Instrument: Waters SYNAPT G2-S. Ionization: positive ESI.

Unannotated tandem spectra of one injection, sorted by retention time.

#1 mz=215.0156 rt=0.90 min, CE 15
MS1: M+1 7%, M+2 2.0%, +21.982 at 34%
strong (>30%): 103.0948 114.9165 130.0863 135.9518 136.9292 144.1022 146.9245 158.0951 163.9771 190.2008

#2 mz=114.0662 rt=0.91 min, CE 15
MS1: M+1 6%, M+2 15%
strong (>30%): 113.5389

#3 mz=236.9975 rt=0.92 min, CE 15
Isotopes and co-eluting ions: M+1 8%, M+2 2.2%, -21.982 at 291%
strong (>30%): 109.0790 122.0285 128.0472 128.0522 130.0857 135.0550 156.9834 164.0856 193.9293 196.0999

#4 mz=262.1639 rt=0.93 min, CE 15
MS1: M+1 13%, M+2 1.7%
strong (>30%): 116.0673 124.0381 130.0872 134.0732 136.0782 136.1233 140.0690 164.9187 175.0034 262.1627

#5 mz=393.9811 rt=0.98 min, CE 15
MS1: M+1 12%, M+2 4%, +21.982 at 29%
strong (>30%): 129.9712 201.9566
medium (5-30%): 101.9760 139.9543 150.0931 155.9479 155.9520 204.0390 217.0934 275.1062

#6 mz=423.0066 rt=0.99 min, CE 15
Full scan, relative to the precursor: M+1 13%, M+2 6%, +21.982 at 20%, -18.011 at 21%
strong (>30%): 124.9912
medium (5-30%): 106.9788 122.9759 125.9946 140.9857 168.9801 179.0463 186.9836 186.9894 230.9791

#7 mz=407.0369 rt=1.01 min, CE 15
strong (>30%): 109.0143 127.0252 215.0153
medium (5-30%): 101.0101 128.0255 143.0183 187.0603 193.0304 195.0503 235.1206

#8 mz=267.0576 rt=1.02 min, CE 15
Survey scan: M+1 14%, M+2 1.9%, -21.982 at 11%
strong (>30%): 110.0715 119.0316 124.0381 135.0476 144.9993 145.0766 159.0881 171.0673 205.1001 220.1005

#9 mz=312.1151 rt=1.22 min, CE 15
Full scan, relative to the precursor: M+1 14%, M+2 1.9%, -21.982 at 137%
strong (>30%): 136.0609 136.0647 197.0871 213.0479 267.0925 312.1149
medium (5-30%): 101.0606 153.0681 181.0492 267.0658

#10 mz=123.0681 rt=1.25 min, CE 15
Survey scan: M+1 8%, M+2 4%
strong (>30%): 108.0444 123.0676

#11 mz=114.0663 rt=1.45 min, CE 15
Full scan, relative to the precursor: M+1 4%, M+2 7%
strong (>30%): 114.0653

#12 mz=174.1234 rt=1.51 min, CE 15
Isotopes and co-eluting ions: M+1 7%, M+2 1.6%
strong (>30%): 102.0474 104.1020 117.0325 117.0566 120.0800 130.0670 133.0740 144.0789 145.0161 174.1218

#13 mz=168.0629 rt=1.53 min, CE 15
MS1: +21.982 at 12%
strong (>30%): 115.0537
medium (5-30%): 100.0745 109.0794 114.9493 124.0877 127.9644 130.9670 136.0171 156.0647 166.0625

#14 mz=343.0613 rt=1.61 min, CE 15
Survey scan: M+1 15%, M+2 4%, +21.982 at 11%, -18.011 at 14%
strong (>30%): 167.0271
medium (5-30%): 108.0440 134.0481 139.0504 144.0991 157.0575 168.0310 207.0736 252.1245 306.9879

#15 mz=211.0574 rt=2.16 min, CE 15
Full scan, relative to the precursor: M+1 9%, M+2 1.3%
strong (>30%): 133.0529 133.0676 140.0671 142.8949 156.1195 168.0684 169.0825 171.0992 173.9985 183.0921

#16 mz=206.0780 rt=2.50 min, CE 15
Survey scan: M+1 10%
strong (>30%): 123.0675 206.0777
medium (5-30%): 124.0721 139.0733
weak (<5%): 107.0515 121.1002 125.0622 125.0723 152.0623 170.0397

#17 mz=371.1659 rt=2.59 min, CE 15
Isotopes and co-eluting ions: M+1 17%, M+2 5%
strong (>30%): 123.0441 144.0454 147.0449
medium (5-30%): 105.0350 119.0855 129.0651 156.0566 198.0507 254.9908 299.1335

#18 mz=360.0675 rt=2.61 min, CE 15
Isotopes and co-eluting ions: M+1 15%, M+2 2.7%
strong (>30%): 144.0437
medium (5-30%): 116.0494 145.0462 178.0842 184.0327 184.0398 199.0225 214.2673 219.1874 255.9929

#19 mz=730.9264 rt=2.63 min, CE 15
strong (>30%): 236.0373 730.9228
medium (5-30%): 150.0537 169.1215 344.0859 618.1656 618.2593 687.5577 691.5820 725.2513

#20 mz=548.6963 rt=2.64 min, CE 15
strong (>30%): 114.0660 120.0829 127.0888 138.0565 188.0350 250.0835 262.1578 317.0969 433.1508 469.9288

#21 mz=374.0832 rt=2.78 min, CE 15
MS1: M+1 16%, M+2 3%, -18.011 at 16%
strong (>30%): 119.0510 149.0975 155.9769 170.1199 222.1091 249.1202 250.1570 273.0241 295.0571 352.4348

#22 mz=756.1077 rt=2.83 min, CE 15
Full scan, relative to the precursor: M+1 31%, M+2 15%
strong (>30%): 370.0812 392.0634 546.1121 568.0940
medium (5-30%): 337.1028 371.0861 393.0642 547.1161 548.1154 569.0953

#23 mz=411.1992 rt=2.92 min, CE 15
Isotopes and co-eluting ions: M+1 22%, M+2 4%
strong (>30%): 134.0926 154.0482 157.0621 171.0747 215.0760 226.0874 227.1170 244.1315 299.0489 353.0798

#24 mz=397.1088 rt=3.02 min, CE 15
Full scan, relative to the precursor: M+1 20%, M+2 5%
strong (>30%): 221.0799
medium (5-30%): 162.0680 163.0434 191.9989 221.0412 222.0811 223.0587 271.0384 284.0439 342.1106

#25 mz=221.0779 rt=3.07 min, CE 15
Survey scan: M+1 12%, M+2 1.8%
strong (>30%): 107.0832 109.0651 128.0631 133.1017 137.9658 138.0537 149.0227 149.1108 180.9924 202.0564

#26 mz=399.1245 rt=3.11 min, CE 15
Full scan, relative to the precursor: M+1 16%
strong (>30%): 223.0940 227.1242
medium (5-30%): 135.0121 145.1003 184.0245 207.0703 223.0876 223.1280 224.0955 225.1603

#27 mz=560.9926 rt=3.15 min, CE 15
strong (>30%): 112.0865 257.8993 319.1436 334.2280 388.1367 457.1185 457.1778 487.2262 543.3264 547.5359

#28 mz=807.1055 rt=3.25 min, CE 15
strong (>30%): 121.0268 126.0558 274.0932 594.4293 694.0072 759.6971 760.0333 760.0540 760.3735 760.7058

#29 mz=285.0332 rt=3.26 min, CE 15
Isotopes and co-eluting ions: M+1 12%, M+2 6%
strong (>30%): 115.0549 117.0585 141.0719 144.0304 157.0985 169.0445 169.0575 207.0729 209.8776 241.1292

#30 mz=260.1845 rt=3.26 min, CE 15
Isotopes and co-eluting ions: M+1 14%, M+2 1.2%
strong (>30%): 111.0439 118.9210 127.0599 134.9773 135.0845 141.0693 142.0749 163.9554 175.0740 247.0650

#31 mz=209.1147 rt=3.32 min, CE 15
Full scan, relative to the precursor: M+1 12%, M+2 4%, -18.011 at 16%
strong (>30%): 141.0692 145.1029 148.0427 150.9152 155.0177 158.0365 164.0316 164.0383 168.0895 170.0403

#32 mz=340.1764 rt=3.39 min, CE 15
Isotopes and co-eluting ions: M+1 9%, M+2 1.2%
strong (>30%): 108.0437 144.8695 147.0525 163.1801 164.0463 170.1070 172.9918 180.1056 181.9907 211.1470

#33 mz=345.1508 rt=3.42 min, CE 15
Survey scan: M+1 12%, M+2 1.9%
strong (>30%): 345.1510
weak (<5%): 304.6857 307.6736

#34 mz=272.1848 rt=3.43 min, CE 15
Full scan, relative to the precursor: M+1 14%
strong (>30%): 111.9863 129.0906 144.1009 155.9899 156.0130 165.0567 173.9313 185.0610 189.8846 215.0394

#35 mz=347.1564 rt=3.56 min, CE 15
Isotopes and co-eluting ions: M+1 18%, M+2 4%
strong (>30%): 204.0618 347.1570
medium (5-30%): 121.1007 122.1076 131.0846 144.1017 185.1183 202.0154 271.9794 332.0583

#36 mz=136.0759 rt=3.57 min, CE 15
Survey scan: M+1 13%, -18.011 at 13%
strong (>30%): 112.0403 121.8374 130.9271 136.0732

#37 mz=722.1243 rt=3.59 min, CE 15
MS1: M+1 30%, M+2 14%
strong (>30%): 254.0914 337.1024
medium (5-30%): 135.0554 268.1062 293.1449 338.1031 430.1239 546.0933 722.1140 722.1304

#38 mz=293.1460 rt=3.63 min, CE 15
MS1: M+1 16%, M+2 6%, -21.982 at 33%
strong (>30%): 115.0010 131.0497 137.0612 137.1334 141.0671 142.0756 160.1106 165.0504 213.1689 221.0423

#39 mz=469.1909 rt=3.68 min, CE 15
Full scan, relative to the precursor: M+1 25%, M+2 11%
strong (>30%): 261.1517 271.0906 286.7913 293.1679 295.1508 295.1805 297.1630 322.7421 327.1609 424.1855

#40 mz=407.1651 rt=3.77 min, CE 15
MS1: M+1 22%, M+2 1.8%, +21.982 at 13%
strong (>30%): 231.1344
medium (5-30%): 137.0938 185.0951 199.0176 214.9565 232.1389
weak (<5%): 128.0611 135.0768 233.0456 306.2785

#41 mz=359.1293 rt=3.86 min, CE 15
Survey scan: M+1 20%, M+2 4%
strong (>30%): 109.1001 133.0999 135.1196 173.1064 184.1137 185.1270 251.8522 253.1398 313.9966 338.3360

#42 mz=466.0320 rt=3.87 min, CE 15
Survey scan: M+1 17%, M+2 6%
strong (>30%): 327.1665
medium (5-30%): 136.0758 292.1157 293.1375 293.1659 293.1747 328.1701
weak (<5%): 169.0131 262.1475 291.1207

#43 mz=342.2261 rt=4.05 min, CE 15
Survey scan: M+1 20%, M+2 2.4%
strong (>30%): 121.0992 125.0967 163.1116 199.1798 212.0329 214.8608 231.1700 265.9456 268.9066 342.2224

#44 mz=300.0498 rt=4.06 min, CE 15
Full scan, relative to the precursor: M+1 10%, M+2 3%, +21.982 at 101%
strong (>30%): 204.0629
medium (5-30%): 124.0772 127.9943 141.0710 152.0691 188.1435 194.9960 212.8823 213.8827 283.0932

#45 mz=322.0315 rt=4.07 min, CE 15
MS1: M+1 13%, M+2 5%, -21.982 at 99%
strong (>30%): 196.0872 210.1006 222.1004 224.0803 238.0963
medium (5-30%): 131.0614 223.1035 239.1050 240.1041 264.0095

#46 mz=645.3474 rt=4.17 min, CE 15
strong (>30%): 476.7211 629.5290 645.3466
medium (5-30%): 200.0273 288.7890 339.0270 438.2344 467.7210 614.3858 635.6747

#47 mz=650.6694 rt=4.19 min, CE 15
strong (>30%): 303.1042 446.2279 446.8883 466.5622 537.4738 620.3287 640.6646 641.6680 644.5976 650.6603

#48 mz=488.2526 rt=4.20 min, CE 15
strong (>30%): 313.1602
medium (5-30%): 314.1669 315.1535
weak (<5%): 183.1473 213.0888 216.0714 249.1151 293.1080 312.6673 368.0584

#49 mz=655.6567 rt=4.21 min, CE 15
strong (>30%): 222.1101 253.1237 364.1757 399.0932 439.2369 597.3082 628.7781 636.4850 639.3584 651.9915

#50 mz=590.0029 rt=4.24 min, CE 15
strong (>30%): 159.1136 180.1026 181.1325 227.0571 306.0982 320.0889 395.1720 499.2586 543.3224 570.3585

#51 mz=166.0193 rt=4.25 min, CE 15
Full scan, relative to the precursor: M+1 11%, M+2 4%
strong (>30%): 134.0472 137.0168 166.0190
medium (5-30%): 107.0354 110.0072 111.0145 133.0410 134.0510 138.0030 138.0252

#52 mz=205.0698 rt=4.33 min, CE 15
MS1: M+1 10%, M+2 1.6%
strong (>30%): 103.0535 113.9651 119.0840 119.0913 120.9550 125.0698 132.9030 149.0952 154.0660 201.0598

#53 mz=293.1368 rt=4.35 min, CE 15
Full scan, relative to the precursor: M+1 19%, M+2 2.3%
strong (>30%): 126.9667 128.0603 170.2114 186.0724 205.0715 214.9067 214.9883 215.1340 245.1017 286.7861

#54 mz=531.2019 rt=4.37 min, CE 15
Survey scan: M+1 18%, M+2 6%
strong (>30%): 355.1725 531.2003
medium (5-30%): 356.1754
weak (<5%): 194.1729 215.0485 356.0332 357.1727 362.2375 471.2620 506.7439

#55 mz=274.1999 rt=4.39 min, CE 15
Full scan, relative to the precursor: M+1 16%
strong (>30%): 144.1022 150.9122 215.1262 274.1967
medium (5-30%): 133.9128 159.1159 163.0405 174.0403 205.0510 216.1332

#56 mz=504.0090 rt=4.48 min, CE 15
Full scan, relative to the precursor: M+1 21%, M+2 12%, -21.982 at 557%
strong (>30%): 105.0681 126.9688 154.0647 156.0512 163.1492 191.0741 228.0615 265.1269 346.1136 445.2126

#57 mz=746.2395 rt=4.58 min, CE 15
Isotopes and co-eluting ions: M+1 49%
strong (>30%): 135.1182 147.9958 284.0696 292.0704 308.0687 326.0785 382.0645 400.0810 401.0869 403.0879

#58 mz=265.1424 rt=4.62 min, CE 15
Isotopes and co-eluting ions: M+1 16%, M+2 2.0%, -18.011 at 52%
strong (>30%): 117.0589 132.9047 134.0945 134.9894 157.1033 159.1206 165.0897 175.0759 209.8745 265.1397

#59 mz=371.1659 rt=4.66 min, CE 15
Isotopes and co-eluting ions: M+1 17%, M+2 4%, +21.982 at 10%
strong (>30%): 121.0888 133.0998 133.1042 157.1014 193.1021 193.1317 195.1348 203.7769 236.0319 283.1007

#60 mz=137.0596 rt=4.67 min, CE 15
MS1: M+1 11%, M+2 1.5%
strong (>30%): 109.0649 135.3664

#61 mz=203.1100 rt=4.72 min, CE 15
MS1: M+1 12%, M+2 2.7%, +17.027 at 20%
strong (>30%): 115.0563 120.0919 129.0656 131.0497 131.9545 139.1781 141.0718 146.0243 160.0009 177.0716

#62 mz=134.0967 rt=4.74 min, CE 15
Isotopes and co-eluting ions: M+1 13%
strong (>30%): 115.0545 119.0736 134.0996

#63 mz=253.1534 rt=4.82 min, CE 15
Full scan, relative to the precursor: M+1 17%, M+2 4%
strong (>30%): 141.0673 142.0758 152.0664 157.0664 165.0692 170.1089 173.1330 185.0924 197.0525 201.0593

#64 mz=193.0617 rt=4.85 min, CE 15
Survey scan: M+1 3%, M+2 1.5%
strong (>30%): 105.0710 107.0484 107.0821 108.9972 118.9221 131.0648 134.8929 137.0822 163.0545 166.8466

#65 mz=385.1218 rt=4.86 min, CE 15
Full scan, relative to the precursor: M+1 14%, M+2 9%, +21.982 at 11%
strong (>30%): 133.1004 135.0809 193.0631 196.0994 198.0936 244.0206 253.0752 307.9222 335.3625 343.1571

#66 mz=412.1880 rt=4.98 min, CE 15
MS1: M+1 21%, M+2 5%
strong (>30%): 152.0532 166.0866 180.0473
medium (5-30%): 106.0669 150.0926 167.0909 182.0625 269.0949 337.0180 412.1880

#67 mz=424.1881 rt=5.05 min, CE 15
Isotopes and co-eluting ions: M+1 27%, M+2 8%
strong (>30%): 180.1015
medium (5-30%): 120.0810 138.0912 181.1063 212.0754
weak (<5%): 121.0888 134.0955 168.1000 194.1030 210.0593

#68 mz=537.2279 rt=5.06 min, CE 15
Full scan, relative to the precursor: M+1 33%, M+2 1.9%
strong (>30%): 361.1991
medium (5-30%): 331.0486 343.1869 344.1840 362.1889 362.2077 363.2213 471.1543 523.2122 537.2236

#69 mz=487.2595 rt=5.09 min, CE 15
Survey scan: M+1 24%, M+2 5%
strong (>30%): 123.0539 151.0761 487.2599
medium (5-30%): 200.1216 210.0311 245.1039 247.1316 275.1571 304.1782 472.2292

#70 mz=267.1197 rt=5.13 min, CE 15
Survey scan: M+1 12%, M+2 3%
strong (>30%): 126.0432 132.9023 166.0789 185.1347 187.8572 267.1197
medium (5-30%): 126.9885 128.0601 241.0458 259.0624

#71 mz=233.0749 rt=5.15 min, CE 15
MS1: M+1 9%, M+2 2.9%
strong (>30%): 121.9829 131.9179 132.9032 132.9070 147.0762 150.9146 153.0252 158.1000 196.0473 218.1099

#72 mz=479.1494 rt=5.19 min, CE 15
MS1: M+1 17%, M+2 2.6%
strong (>30%): 153.0172 153.0211 177.0537 303.1211 304.1202
medium (5-30%): 179.0365 181.1037 444.2714 473.7195 479.1430

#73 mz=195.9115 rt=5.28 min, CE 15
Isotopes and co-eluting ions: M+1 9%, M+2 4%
strong (>30%): 112.1144 113.9647 124.0747 128.0622 142.0807 143.0872 155.0867 171.8636 178.0752
medium (5-30%): 114.9634

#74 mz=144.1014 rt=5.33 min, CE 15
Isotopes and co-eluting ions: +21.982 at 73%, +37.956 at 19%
strong (>30%): 102.0165 102.0649 126.0912 128.0513 129.0657 129.0720 144.1003

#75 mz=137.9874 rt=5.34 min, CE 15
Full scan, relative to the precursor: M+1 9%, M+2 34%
strong (>30%): 104.8451

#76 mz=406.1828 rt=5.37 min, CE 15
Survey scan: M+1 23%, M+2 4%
strong (>30%): 189.0538 233.0276 274.1444
medium (5-30%): 123.0432 133.0648 147.0441 171.0449 175.0405 190.0556 275.1470

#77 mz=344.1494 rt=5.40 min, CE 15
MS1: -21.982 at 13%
strong (>30%): 123.1166 178.0847 195.0540 216.0240 217.1025 220.0285 229.1606 327.1639 329.8510 344.1445

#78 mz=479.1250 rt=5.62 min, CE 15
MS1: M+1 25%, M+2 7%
strong (>30%): 303.0897 479.1278
medium (5-30%): 151.0741 153.0227 180.1023 285.0789 304.0900
weak (<5%): 165.0233 183.0285 301.0778

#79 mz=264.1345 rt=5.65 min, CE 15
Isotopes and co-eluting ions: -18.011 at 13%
strong (>30%): 104.9656 115.0574 142.0809 151.0711 151.0765 173.0950 202.0777 205.0648
medium (5-30%): 215.0830 225.0149

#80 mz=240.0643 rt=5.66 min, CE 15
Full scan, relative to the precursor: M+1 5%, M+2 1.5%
strong (>30%): 109.0986 119.0865 133.1005 135.0119 153.0192 168.1362 171.1165 181.1190 182.0733 204.2530

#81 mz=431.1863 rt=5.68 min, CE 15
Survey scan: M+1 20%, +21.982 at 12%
strong (>30%): 180.1025
medium (5-30%): 138.0901 162.0879 237.0765 255.1560 257.1505
weak (<5%): 188.1169 195.1153 290.1023 306.0988

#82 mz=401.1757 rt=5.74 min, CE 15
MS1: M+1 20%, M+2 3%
strong (>30%): 127.0558 140.9843 162.0151 180.0466 192.1576 211.9286 214.0637 276.1212 279.1208 401.1700

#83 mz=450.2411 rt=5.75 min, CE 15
strong (>30%): 124.0843 148.0010 225.0835 243.0730 273.1067 274.1460 275.1516 310.2065 374.0983 431.3125

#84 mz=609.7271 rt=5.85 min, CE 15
strong (>30%): 120.0819 249.0592 436.1716 480.9562 516.2841 584.7111 587.3303 605.0970
medium (5-30%): 435.1962 475.0843

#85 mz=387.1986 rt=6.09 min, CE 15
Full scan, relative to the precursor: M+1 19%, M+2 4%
strong (>30%): 105.0705 119.0860 128.0157 145.1030 148.8481 202.0825 249.1077 304.0930 355.2510 358.0974

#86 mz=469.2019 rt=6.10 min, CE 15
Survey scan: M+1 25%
strong (>30%): 124.0757 165.0916 180.1030 293.1353 293.1701 295.1850 345.1754 346.1840
medium (5-30%): 259.1334 294.1733

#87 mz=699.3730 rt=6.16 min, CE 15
strong (>30%): 275.1209 699.3726
medium (5-30%): 313.2143 337.2661 350.0494 351.0812 379.2039 412.1700 517.2549 685.1264

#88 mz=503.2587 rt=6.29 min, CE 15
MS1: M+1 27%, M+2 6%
strong (>30%): 503.2589
medium (5-30%): 180.1015 257.0939
weak (<5%): 141.0699 145.1056 166.0883 169.0671 174.9718 289.0974 307.1879

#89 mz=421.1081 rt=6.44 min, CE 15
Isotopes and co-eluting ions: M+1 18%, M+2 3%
strong (>30%): 105.0722 126.9705 135.1194 153.1254 153.1295 205.0534 231.1401 231.1461 247.1302 295.1440

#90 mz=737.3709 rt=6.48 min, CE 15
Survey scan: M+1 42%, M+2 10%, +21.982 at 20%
strong (>30%): 180.1019 305.1847
medium (5-30%): 120.0805 124.0757 138.0913 166.0861 168.1020 181.1051 245.1637 306.1886

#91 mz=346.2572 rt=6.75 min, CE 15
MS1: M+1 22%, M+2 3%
strong (>30%): 128.0594 147.0796 153.0728 164.0488 171.1192 180.1004 185.0937 218.9642 233.1873 287.1000

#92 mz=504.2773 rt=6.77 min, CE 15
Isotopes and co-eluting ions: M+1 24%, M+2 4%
strong (>30%): 329.1710 504.2796
medium (5-30%): 162.1128 328.2435 329.2071 330.1753 331.1803 331.2230 486.2677
weak (<5%): 320.1309

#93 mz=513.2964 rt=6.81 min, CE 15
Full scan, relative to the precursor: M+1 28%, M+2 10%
strong (>30%): 513.2969
medium (5-30%): 130.0862 189.1629 337.2373
weak (<5%): 105.0717 119.0863 144.1025 162.1114 339.2484 443.8931

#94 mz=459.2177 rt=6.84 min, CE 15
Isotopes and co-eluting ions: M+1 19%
strong (>30%): 120.0793 162.1115 180.1050 212.1492 283.1814 283.1938 283.2205 285.1385 287.1599 359.7363

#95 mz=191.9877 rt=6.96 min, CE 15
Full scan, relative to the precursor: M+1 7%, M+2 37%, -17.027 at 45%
strong (>30%): 110.9996 112.9966
medium (5-30%): 112.0021 115.0525 131.0515 133.0538 142.0782 151.0577 151.9838 165.0722

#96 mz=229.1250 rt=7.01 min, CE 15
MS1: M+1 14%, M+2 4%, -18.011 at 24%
strong (>30%): 115.0543 142.1208 150.9112 159.0783 173.1329 188.1508 191.0729 199.0033 199.1126 215.1825

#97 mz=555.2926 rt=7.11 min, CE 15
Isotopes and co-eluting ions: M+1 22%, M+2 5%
strong (>30%): 555.2907
medium (5-30%): 131.0864 133.0995 144.1007 157.1006 180.0995 379.2369 379.2826 381.2990 383.2143

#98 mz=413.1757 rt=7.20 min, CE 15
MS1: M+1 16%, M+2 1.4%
strong (>30%): 121.1027 133.1017 142.9383 145.1011 157.0981 159.1170 173.1332 230.1221 335.3157 397.3085

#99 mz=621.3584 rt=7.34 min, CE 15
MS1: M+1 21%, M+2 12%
strong (>30%): 115.9662 213.1599 246.0184 262.1075 292.2114 396.1658 410.1924 410.2013 426.2990 427.1247

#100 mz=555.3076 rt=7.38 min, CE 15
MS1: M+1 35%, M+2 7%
strong (>30%): 555.3096
medium (5-30%): 130.0855 144.1021 205.0095 274.1091 333.2061 379.2194 379.2760 381.2582 381.2967

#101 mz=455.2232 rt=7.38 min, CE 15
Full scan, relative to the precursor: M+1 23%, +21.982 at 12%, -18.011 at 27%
strong (>30%): 105.0711 133.0998 143.0855 149.0643 187.1449 211.1427 261.1827 279.1977 279.2277 337.2356

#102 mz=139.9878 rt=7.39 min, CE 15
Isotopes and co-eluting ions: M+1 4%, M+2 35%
strong (>30%): 115.0549

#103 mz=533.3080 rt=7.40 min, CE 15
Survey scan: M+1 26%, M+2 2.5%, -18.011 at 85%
strong (>30%): 174.0924 357.2033 358.2903 358.3011 359.2140 359.2224
medium (5-30%): 359.2995 360.2246 361.2438 533.3038

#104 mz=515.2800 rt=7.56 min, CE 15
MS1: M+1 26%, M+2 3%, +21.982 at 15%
strong (>30%): 339.2498
medium (5-30%): 117.0561 218.2113 331.1043 339.2412 339.2884 341.2064 441.2702 468.8187 515.2825

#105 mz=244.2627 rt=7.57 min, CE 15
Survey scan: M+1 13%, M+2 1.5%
strong (>30%): 119.0853 121.1004 123.1155 135.1164 147.1146 150.1562 159.1184 203.1047 214.8720 225.1600

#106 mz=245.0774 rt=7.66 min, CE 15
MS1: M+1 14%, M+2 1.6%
strong (>30%): 109.0975 128.0633 129.0657 131.0496 141.0691 144.0415 148.1130 157.1779 184.1224 226.2485

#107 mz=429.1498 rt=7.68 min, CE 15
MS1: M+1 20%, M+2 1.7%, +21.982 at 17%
strong (>30%): 119.0841 129.0696 143.0868 147.1145 157.1040 183.1162 205.1253 293.2233 337.2513 390.1602

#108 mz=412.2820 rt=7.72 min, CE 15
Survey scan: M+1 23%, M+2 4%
strong (>30%): 105.0678 105.9205 109.0645 113.0847 141.0717 179.1416 195.0682 271.1218 301.1402 398.3123

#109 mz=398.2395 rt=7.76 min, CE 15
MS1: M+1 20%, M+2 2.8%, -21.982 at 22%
strong (>30%): 398.2394

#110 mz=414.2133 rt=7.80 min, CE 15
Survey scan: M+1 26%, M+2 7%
strong (>30%): 105.0694 109.1021 119.0841 149.0901 159.1161 161.0245 175.1539 191.1428 223.1004 363.3054

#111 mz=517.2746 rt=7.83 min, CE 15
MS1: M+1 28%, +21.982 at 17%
strong (>30%): 341.2434 342.2469
medium (5-30%): 229.0976 364.7953 409.0496 423.2932 429.4604 433.8961 482.1481 517.2714

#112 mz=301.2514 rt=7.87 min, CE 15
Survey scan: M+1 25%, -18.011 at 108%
strong (>30%): 134.0930 141.0669 144.0859 171.8663 180.1054 183.1157 189.1681 193.8867 255.1515 270.2812

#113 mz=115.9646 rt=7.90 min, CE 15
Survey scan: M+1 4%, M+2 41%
strong (>30%): 108.9880 111.5555 113.7773

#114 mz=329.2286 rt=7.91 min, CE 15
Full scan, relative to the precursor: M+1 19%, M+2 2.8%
strong (>30%): 329.2274
medium (5-30%): 139.9774 147.1151 197.0953 197.1286 197.8384 232.0080 241.2189 257.1822 267.8437

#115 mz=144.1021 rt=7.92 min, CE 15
strong (>30%): 115.0540 132.7200 144.1056

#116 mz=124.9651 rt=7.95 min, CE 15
strong (>30%): 124.0867

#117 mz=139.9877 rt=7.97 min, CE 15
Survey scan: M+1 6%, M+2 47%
strong (>30%): 113.9253 117.0608 119.9343 119.9502 121.1309 124.9053 135.0046 137.9628

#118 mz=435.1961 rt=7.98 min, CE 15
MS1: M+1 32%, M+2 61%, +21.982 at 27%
strong (>30%): 178.8086 210.1873 216.9798 325.1331 331.2097 375.2055 377.1931 378.1771 411.2388 431.7606
